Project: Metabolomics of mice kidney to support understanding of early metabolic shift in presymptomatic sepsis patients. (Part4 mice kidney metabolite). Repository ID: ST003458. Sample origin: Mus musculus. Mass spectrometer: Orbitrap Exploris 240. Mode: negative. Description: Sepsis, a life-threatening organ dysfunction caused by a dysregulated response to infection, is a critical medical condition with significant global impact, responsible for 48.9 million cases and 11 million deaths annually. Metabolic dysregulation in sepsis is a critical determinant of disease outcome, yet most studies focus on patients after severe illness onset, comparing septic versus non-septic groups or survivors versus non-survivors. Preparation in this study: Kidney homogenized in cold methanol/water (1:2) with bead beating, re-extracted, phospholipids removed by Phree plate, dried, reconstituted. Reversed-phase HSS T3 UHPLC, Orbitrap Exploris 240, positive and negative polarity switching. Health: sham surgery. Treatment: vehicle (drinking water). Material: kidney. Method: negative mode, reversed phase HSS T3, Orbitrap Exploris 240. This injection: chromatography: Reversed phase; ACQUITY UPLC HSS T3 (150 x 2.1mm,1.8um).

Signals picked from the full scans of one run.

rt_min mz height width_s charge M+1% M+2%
5.74 223.840 4.2e4 11 - - -
5.74 265.890 4.2e4 4 - - -
5.74 240.872 3.8e4 10 - - -
5.75 211.918 2.5e5 12 - - -
5.75 197.902 1.8e5 12 - - -
5.75 213.915 8.8e4 11 - - -
5.75 102.934 6.7e4 55 - - -
5.75 293.885 6.6e4 10 - - -
5.75 157.899 5.3e4 11 - - -
5.75 230.843 4.9e4 10 - - -
5.75 242.852 4.4e4 11 - - -
5.77 385.161 1.0e5 3 - - -
5.77 243.890 6.5e4 11 - - -
5.77 265.851 6.3e4 11 - - -
5.77 246.965 3.9e4 16 - - -
5.78 279.135 8.9e4 3 - - -
5.78 357.214 3.8e4 3 - - -
5.79 277.119 2.2e5 4 1 12 -
5.79 155.874 2.0e5 62 - - -
5.80 345.973 3.2e5 3 - - -
5.80 132.868 3.1e5 32 - - -
5.80 259.130 2.8e5 3 1 12 -
5.80 378.945 2.6e5 3 - - -
5.80 318.029 2.5e5 3 - - -
5.80 162.982 2.4e5 5 - - -
5.80 380.942 2.4e5 3 - - -
5.80 281.099 2.3e5 3 - - -
5.80 272.024 2.3e5 3 - - -
5.80 286.091 1.8e5 3 - - -
5.80 254.080 1.6e5 3 - - -
5.80 288.067 1.6e5 3 - - -
5.80 301.026 1.4e5 3 - - -
5.80 304.996 1.4e5 3 - - -
5.80 329.998 1.4e5 3 1 27 -
5.80 136.863 1.1e5 27 - - -
5.80 417.953 1.1e5 3 - - -
5.80 365.974 1.0e5 3 - - -
5.80 386.016 1.0e5 3 - - -
5.80 146.082 9.6e4 3 - - -
5.80 402.979 8.8e4 3 - - -
5.80 346.962 8.7e4 3 - - -
5.80 353.967 8.7e4 3 - - -
5.80 366.982 8.5e4 3 - - -
5.80 244.100 8.3e4 3 - - -
5.80 370.995 8.2e4 3 - - -
5.80 351.970 8.2e4 3 - - -
5.80 340.973 8.0e4 3 - - -
5.80 432.189 6.8e4 3 - - -
5.80 313.026 6.8e4 3 - - -
5.80 382.939 6.4e4 3 - - -
5.80 194.046 6.3e4 3 - - -
5.80 269.020 6.3e4 3 - - -
5.80 347.971 5.8e4 2 - - -
5.80 341.981 5.5e4 3 - - -
5.80 407.924 5.3e4 3 - - -
5.80 335.018 5.1e4 3 - - -
5.80 354.078 4.9e4 3 - - -
5.80 347.031 4.6e4 3 - - -
5.80 260.072 4.1e4 3 - - -
5.80 383.011 4.1e4 3 - - -
5.80 367.003 4.1e4 3 - - -
5.80 403.068 4.0e4 3 - - -
5.80 367.971 3.9e4 3 - - -
5.80 159.869 3.9e4 18 - - -
5.80 438.956 3.8e4 3 - - -
5.81 235.109 2.0e5 3 - - -
5.81 157.872 1.4e5 60 - - -
5.81 431.178 6.8e4 3 - - -
5.81 482.025 5.2e4 3 - - -
5.82 247.112 1.1e5 3 - - -
5.82 385.008 7.4e4 5 - - -
5.82 204.124 6.9e4 3 - - -
5.82 210.885 5.0e4 43 - - -
5.83 374.981 8.2e4 3 - - -
5.83 286.177 5.6e4 4 - - -
5.84 358.198 1.1e5 3 1 22 -
5.84 332.031 1.1e5 3 - - -
5.84 313.971 5.4e4 3 - - -
5.86 221.093 2.7e5 3 - - -
5.86 245.114 7.3e4 3 - - -
5.86 252.916 5.9e4 20 - - -
5.86 130.087 4.9e4 5 - - -
5.86 227.104 4.6e4 3 - - -
5.86 355.987 4.2e4 3 - - -
5.87 595.358 2.8e5 3 1 29 -
5.87 300.041 1.9e5 3 - - -
5.87 290.013 1.4e5 2 - - -
5.87 329.983 8.1e4 2 - - -
5.87 348.995 7.8e4 2 - - -
5.87 414.034 7.3e4 3 - - -
5.87 512.213 7.3e4 2 - - -
5.87 369.037 6.0e4 3 - - -
5.87 133.907 5.7e4 5 - - -
5.87 323.994 5.7e4 3 - - -
5.87 317.093 5.5e4 3 - - -
5.88 301.049 1.9e5 3 - - -
5.88 291.021 1.3e5 3 - - -
5.88 269.112 1.3e5 3 - - -
5.88 303.050 9.5e4 3 - - -
5.88 446.980 9.4e4 3 - - -
5.88 384.073 5.1e4 3 - - -
5.88 259.963 4.6e4 3 - - -
5.88 157.135 4.5e4 3 - - -
5.89 416.165 2.8e5 3 - - -
5.89 338.149 2.8e5 3 - - -
5.89 320.023 2.4e5 3 - - -
5.89 330.052 2.0e5 3 - - -
5.89 302.172 1.3e5 3 - - -
5.89 348.177 8.2e4 3 - - -
5.89 322.020 7.7e4 3 - - -
5.89 272.162 4.5e4 3 - - -
5.89 321.963 4.3e4 3 - - -
5.90 356.000 1.5e5 3 - - -
5.90 304.130 8.3e4 3 - - -
5.90 357.997 7.9e4 3 - - -
5.90 500.284 6.1e4 3 - - -
5.90 299.123 5.0e4 3 - - -
5.92 187.861 1.6e5 34 - - -
5.92 231.871 9.6e4 21 - - -
5.92 148.879 9.4e4 19 - - -
5.92 133.907 6.2e4 7 - - -
5.92 293.885 5.7e4 15 - - -
5.92 189.870 4.4e4 15 - - -
5.93 207.837 3.2e5 15 - - -
5.93 205.840 3.1e5 15 - - -
5.93 197.902 1.7e5 21 - - -
5.93 161.850 1.3e5 15 - - -
5.93 163.847 1.3e5 15 - - -
5.93 238.875 1.1e5 19 - - -
5.93 219.863 1.0e5 20 - - -
5.93 209.834 1.0e5 19 - - -
5.93 201.889 1.0e5 20 - - -
5.93 129.867 8.5e4 17 - - -
5.93 228.846 8.4e4 11 - - -
5.93 187.873 7.0e4 11 - - -
5.93 203.886 6.0e4 19 - - -
5.93 230.843 5.2e4 5 - - -
5.93 165.844 4.3e4 15 - - -
5.93 283.856 4.2e4 17 - - -
5.95 345.178 7.8e4 3 - - -
5.95 711.283 7.8e4 3 2 59 -
5.95 233.861 6.4e4 19 - - -
5.95 910.464 6.0e4 3 - - -
5.96 364.049 3.2e5 3 - - -
5.96 253.119 3.0e5 3 - - -
5.96 354.020 3.0e5 3 1 21 64
5.96 374.078 2.9e5 3 - - -
5.96 183.848 2.3e5 21 - - -
5.96 164.836 1.7e5 56 - - -
5.96 366.046 1.1e5 3 - - -
5.96 240.855 7.6e4 21 - - -
5.96 329.081 7.2e4 2 - - -
5.96 297.143 4.9e4 3 - - -
5.97 372.944 1.5e5 3 - - -
5.97 374.941 8.6e4 3 - - -
5.97 153.900 8.1e4 48 - - -
5.97 382.972 8.1e4 2 - - -
5.97 248.079 7.3e4 3 - - -
5.97 393.001 4.6e4 3 - - -
5.97 134.047 3.9e4 3 - - -
5.98 332.146 1.1e5 3 - - -
5.99 241.119 9.3e4 3 - - -
5.99 330.204 8.0e4 3 - - -
5.99 281.112 7.4e4 3 - - -
5.99 358.047 6.9e4 3 - - -
5.99 313.049 6.5e4 3 - - -
6.01 128.878 1.6e5 66 - - -
6.02 130.087 7.9e4 3 - - -
6.02 267.096 5.5e4 3 - - -
6.02 345.039 4.7e4 3 - - -
6.03 300.193 6.7e4 4 - - -
6.03 158.847 3.9e4 49 - - -
6.03 230.997 3.8e4 5 - - -
6.05 309.955 2.0e5 3 - - -
6.05 254.928 1.4e5 4 - - -
6.05 301.923 7.2e4 3 - - -
6.05 277.935 6.6e4 3 - - -
6.05 133.907 6.6e4 11 - - -
6.05 311.952 6.4e4 3 - - -
6.05 289.897 4.6e4 3 - - -
6.05 342.973 4.1e4 3 - - -
6.05 420.917 4.1e4 3 - - -
6.06 601.311 2.7e5 3 1 35 -
6.06 319.984 2.5e5 4 - - -
6.06 321.985 1.2e5 3 - - -
6.06 264.957 1.2e5 4 - - -
6.06 274.986 1.2e5 4 - - -
6.06 408.077 9.8e4 3 - - -
6.06 256.926 8.2e4 4 - - -
6.06 357.961 7.0e4 3 - - -
6.06 306.004 6.8e4 3 - - -
6.06 295.976 6.1e4 3 - - -
6.06 197.043 5.0e4 3 - - -
6.06 266.954 4.9e4 3 - - -
6.06 220.967 4.0e4 3 - - -
6.06 265.031 3.9e4 3 - - -
6.07 339.992 1.2e5 3 - - -
6.07 350.021 1.1e5 3 - - -
6.07 817.433 8.8e4 3 - - -
6.07 375.969 8.6e4 3 - - -
6.08 467.263 3.0e5 3 - - -
6.08 377.965 5.0e4 3 - - -
6.09 171.012 1.7e5 3 - - -
6.09 302.136 9.3e4 3 - - -
6.09 490.247 7.6e4 3 2 68 -
6.09 334.144 4.2e4 3 - - -
6.10 126.881 2.9e5 66 - - -
6.10 582.290 1.1e5 3 - - -
6.10 302.172 5.1e4 3 - - -
6.11 444.196 2.2e5 3 - - -
6.11 455.069 1.5e5 3 - - -
6.11 465.097 1.2e5 2 - - -
6.11 457.065 1.1e5 2 - - -
6.11 197.890 8.2e4 23 - - -
6.12 354.021 2.7e5 3 1 26 62
6.12 292.130 2.3e5 3 - - -
6.12 172.868 1.5e5 54 - - -
6.12 329.081 8.8e4 3 - - -
6.12 377.027 4.3e4 3 - - -
6.13 221.093 2.4e5 3 - - -
6.13 396.021 1.3e5 3 - - -
6.13 92.920 6.7e4 87 - - -
6.13 385.993 6.6e4 3 - - -
6.13 201.124 4.2e4 7 - - -
6.15 406.050 1.4e5 3 - - -
6.15 315.117 9.9e4 4 - - -
6.15 402.149 9.1e4 3 - - -
6.15 156.067 5.3e4 3 - - -
6.15 375.120 5.0e4 3 - - -
6.15 237.101 4.2e4 4 - - -
6.16 349.013 2.8e5 3 1 13 -
6.16 227.140 1.7e5 15 1 14 -
6.16 337.976 1.7e5 3 - - -
6.16 271.070 1.4e5 3 - - -
6.16 260.104 1.4e5 3 - - -
6.16 338.984 1.1e5 3 - - -
6.16 394.010 1.0e5 3 - - -
6.16 300.193 8.9e4 3 - - -
6.16 506.944 7.2e4 2 - - -
6.16 286.177 4.6e4 3 - - -
6.16 415.992 4.6e4 3 - - -
6.17 525.766 1.9e5 3 - - -
6.17 366.214 1.0e5 3 - - -
6.17 875.863 1.0e5 3 2 100 -
6.17 417.000 8.1e4 3 - - -
6.17 385.257 7.4e4 3 - - -
6.17 459.319 6.8e4 4 - - -
6.17 319.052 6.0e4 5 - - -
6.17 357.024 5.6e4 5 - - -
6.17 297.143 5.4e4 5 - - -
6.17 343.148 5.3e4 3 - - -
6.18 346.209 2.0e5 3 - - -
6.18 300.204 1.4e5 3 - - -
6.18 669.337 8.7e4 3 - - -
6.18 145.051 6.8e4 5 - - -
6.18 318.167 6.5e4 3 - - -
6.19 302.136 7.0e4 4 - - -
6.19 243.033 4.5e4 3 - - -
6.20 379.112 3.2e5 3 - - -
6.20 370.002 3.1e5 3 - - -
6.20 389.984 2.9e5 3 1 34 64
6.20 359.974 2.4e5 3 1 25 58
6.20 221.093 1.8e5 3 - - -
6.20 117.056 1.4e5 3 - - -
6.20 333.107 1.2e5 3 - - -
6.20 818.842 1.1e5 3 2 97 -
6.20 335.034 9.9e4 3 - - -
6.20 371.999 8.8e4 3 - - -
6.20 303.096 7.8e4 3 - - -
6.20 228.981 6.1e4 3 - - -
6.20 291.988 4.4e4 3 - - -
6.21 309.955 2.4e5 4 - - -
6.21 254.928 2.3e5 3 1 15 59
6.21 274.986 1.9e5 3 - - -
6.21 399.189 1.7e5 3 - - -
6.21 733.388 1.3e5 3 2 53 -
6.21 306.004 1.1e5 4 - - -
6.21 672.348 1.0e5 3 - - -
6.21 295.976 9.2e4 4 - - -
6.21 277.935 9.1e4 3 - - -
6.21 266.954 8.5e4 3 - - -
6.21 299.927 8.4e4 3 - - -
6.21 197.043 8.2e4 3 - - -
6.21 311.952 7.8e4 3 - - -
6.21 342.973 7.8e4 3 - - -
6.21 214.033 7.7e4 3 - - -
6.21 269.984 7.1e4 3 - - -
6.21 420.916 6.9e4 3 - - -
6.21 367.044 6.8e4 3 - - -
6.21 291.977 6.7e4 3 - - -
6.21 332.945 6.6e4 3 - - -
6.21 273.978 6.4e4 3 - - -
6.21 218.952 6.3e4 3 - - -
6.21 287.964 6.3e4 3 - - -
6.21 281.948 6.3e4 3 - - -
6.21 291.030 5.8e4 3 - - -
6.21 263.035 4.6e4 3 - - -
6.21 272.162 4.3e4 3 - - -
6.21 281.960 3.8e4 4 - - -
6.22 770.851 1.7e5 3 2 86 -
6.22 470.226 1.1e5 3 - - -
6.22 301.923 7.6e4 4 - - -
6.22 259.130 6.3e4 3 - - -
6.22 799.419 5.9e4 3 - - -
6.23 501.218 2.1e5 3 - - -
6.23 423.202 1.1e5 3 - - -
6.23 450.221 6.6e4 3 - - -
6.23 204.897 4.0e4 33 - - -
6.25 400.134 1.5e5 3 - - -
6.25 238.858 1.0e5 17 - - -
6.25 322.118 8.8e4 3 - - -
6.25 209.834 7.4e4 7 - - -
6.25 197.808 5.7e4 7 - - -
6.25 302.172 4.5e4 6 - - -
6.25 349.136 4.4e4 2 - - -
6.26 261.128 3.1e5 3 - - -
6.26 322.141 1.1e5 3 - - -
6.26 406.050 7.5e4 3 - - -
6.26 754.321 6.3e4 3 - - -
6.26 396.021 6.0e4 3 - - -
6.26 385.993 5.2e4 3 - - -
6.26 330.167 4.0e4 6 - - -
6.26 578.792 4.0e4 3 - - -
6.26 460.191 3.9e4 4 - - -
6.27 185.845 1.4e5 27 - - -
6.27 273.008 5.0e4 3 - - -
6.28 207.837 2.1e5 7 - - -
6.28 205.840 2.1e5 14 - - -
6.28 149.887 9.5e4 71 - - -
6.29 170.871 2.3e5 54 - - -
6.29 279.099 2.2e5 3 - - -
6.29 261.088 2.0e5 3 - - -
6.29 163.847 8.6e4 7 - - -
6.29 753.475 8.3e4 3 - - -
6.29 223.902 6.9e4 48 - - -
6.29 777.859 5.4e4 3 - - -
6.30 748.359 1.8e5 3 2 74 -
6.30 193.877 1.2e5 64 - - -
6.30 273.146 8.6e4 3 - - -
6.30 311.943 7.4e4 3 - - -
6.30 827.398 7.1e4 3 2 73 -
6.30 301.914 6.8e4 2 - - -
6.30 303.913 6.6e4 13 - - -
6.31 369.178 6.4e4 3 - - -
6.31 300.193 4.5e4 5 - - -
6.32 297.143 2.7e5 3 - - -
6.32 328.073 2.7e5 3 - - -
6.32 220.065 2.0e5 3 - - -
6.32 318.044 1.6e5 3 - - -
6.32 387.055 1.5e5 3 - - -
6.32 397.068 1.2e5 3 - - -
6.32 345.124 1.1e5 3 - - -
6.32 407.193 1.0e5 3 - - -
6.32 432.037 1.0e5 3 - - -
6.32 370.084 9.6e4 3 - - -
6.32 475.011 9.2e4 3 - - -
6.32 358.083 9.1e4 3 - - -
6.32 158.082 7.9e4 3 - - -
6.32 614.282 7.6e4 3 - - -
6.32 733.847 7.2e4 3 2 56 -
6.32 359.113 5.4e4 3 - - -
6.32 465.055 4.6e4 3 - - -
6.32 379.024 3.9e4 3 - - -
6.33 329.081 2.8e5 3 1 17 58
6.33 343.148 2.3e5 3 - - -
6.33 319.052 1.9e5 3 - - -
6.33 458.298 1.6e5 3 - - -
6.33 293.151 1.5e5 3 - - -
6.33 372.083 1.4e5 3 - - -
6.33 442.065 1.4e5 3 - - -
6.33 377.027 1.2e5 3 - - -
6.33 365.130 1.1e5 3 - - -
6.33 362.054 1.1e5 3 - - -
6.33 333.077 6.3e4 3 - - -
6.33 252.088 5.0e4 2 - - -
6.35 492.196 1.0e5 3 - - -
6.36 862.869 1.2e5 3 2 96 -
6.36 290.115 9.2e4 3 - - -
6.36 224.895 6.8e4 25 - - -
6.36 652.841 6.5e4 3 - - -
6.36 618.816 4.2e4 3 - - -
6.37 819.430 1.8e5 3 2 72 -
6.37 458.226 1.1e5 3 - - -
6.37 138.907 8.6e4 101 - - -
6.37 121.029 6.4e4 6 - - -
6.37 910.464 6.0e4 3 - - -
6.37 279.906 5.7e4 7 - - -
6.37 102.934 4.9e4 13 - - -
6.37 779.380 4.2e4 3 - - -
6.38 263.140 2.3e5 3 - - -
6.38 625.819 1.9e5 3 2 80 -
6.38 165.019 1.6e5 5 - - -
6.38 239.903 1.5e5 69 - - -
6.38 317.126 7.1e4 3 - - -
6.38 485.223 5.0e4 6 - - -
6.39 248.887 9.6e4 53 - - -
6.39 235.858 4.5e4 23 - - -
6.39 532.773 4.4e4 3 - - -
6.40 136.910 2.4e5 101 - - -
6.40 664.301 8.2e4 3 2 83 -
